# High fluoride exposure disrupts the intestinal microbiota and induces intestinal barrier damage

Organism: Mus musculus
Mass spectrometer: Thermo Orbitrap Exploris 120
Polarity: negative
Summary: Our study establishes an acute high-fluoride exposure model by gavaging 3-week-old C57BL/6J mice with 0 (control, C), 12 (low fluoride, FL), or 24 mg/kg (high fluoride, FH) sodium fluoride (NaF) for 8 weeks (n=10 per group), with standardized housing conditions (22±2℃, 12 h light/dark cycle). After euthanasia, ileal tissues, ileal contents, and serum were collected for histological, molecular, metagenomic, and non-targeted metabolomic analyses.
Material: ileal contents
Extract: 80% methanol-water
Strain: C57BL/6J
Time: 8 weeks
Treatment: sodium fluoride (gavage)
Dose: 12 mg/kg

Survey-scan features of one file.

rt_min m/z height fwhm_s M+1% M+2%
7.02 100.9297 8.8e5 2 - -
7.02 607.4883 5.1e5 9 - -
7.02 100.9275 4.0e5 4 - -
7.02 200.8584 2.5e6 24 - -
7.02 395.3520 9.3e5 11 27 -
7.02 608.4837 4.7e5 8 42 -
7.02 711.6503 3.6e5 5 - -
7.03 606.4852 1.2e6 9 - -
7.03 688.4446 1.2e6 9 - -
7.03 201.8585 6.4e5 21 - -
7.03 502.2255 4.9e5 3 50 -
7.04 402.3002 2.1e6 3 29 5
7.04 380.3155 1.9e6 3 28 -
7.04 480.2412 4.5e5 3 42 -
7.05 706.4105 7.2e5 10 - -
7.06 716.4412 5.9e5 9 - -
7.06 687.5192 5.3e5 4 44 -
7.07 478.3314 4.8e5 3 27 -
7.07 689.4471 5.5e5 10 - -
7.08 616.5147 2.5e6 10 39 -
7.08 707.4131 4.2e5 7 - -
7.09 102.9376 4.3e5 8 - -
7.09 144.9157 3.7e5 8 - -
7.10 379.3206 1.5e6 6 - -
7.10 407.2463 7.0e5 5 29 -
7.12 368.3159 7.7e5 3 23 -
7.12 100.9291 5.2e5 3 - -
7.12 380.3248 3.8e5 5 - -
7.13 624.5198 8.9e5 10 42 -
7.13 417.3131 3.5e5 8 - -
7.15 449.3238 6.9e5 9 - -
7.15 100.9291 4.8e5 5 - -
7.16 481.2618 2.0e6 9 37 -
7.18 377.2718 4.7e5 5 26 -
7.18 528.2413 2.7e6 3 40 11
7.18 496.3027 8.3e5 3 30 -
7.18 464.2925 5.4e5 3 - -
7.18 739.5130 4.1e5 7 72 25
7.20 284.8405 5.9e5 14 - -
7.21 405.1728 1.1e6 4 34 -
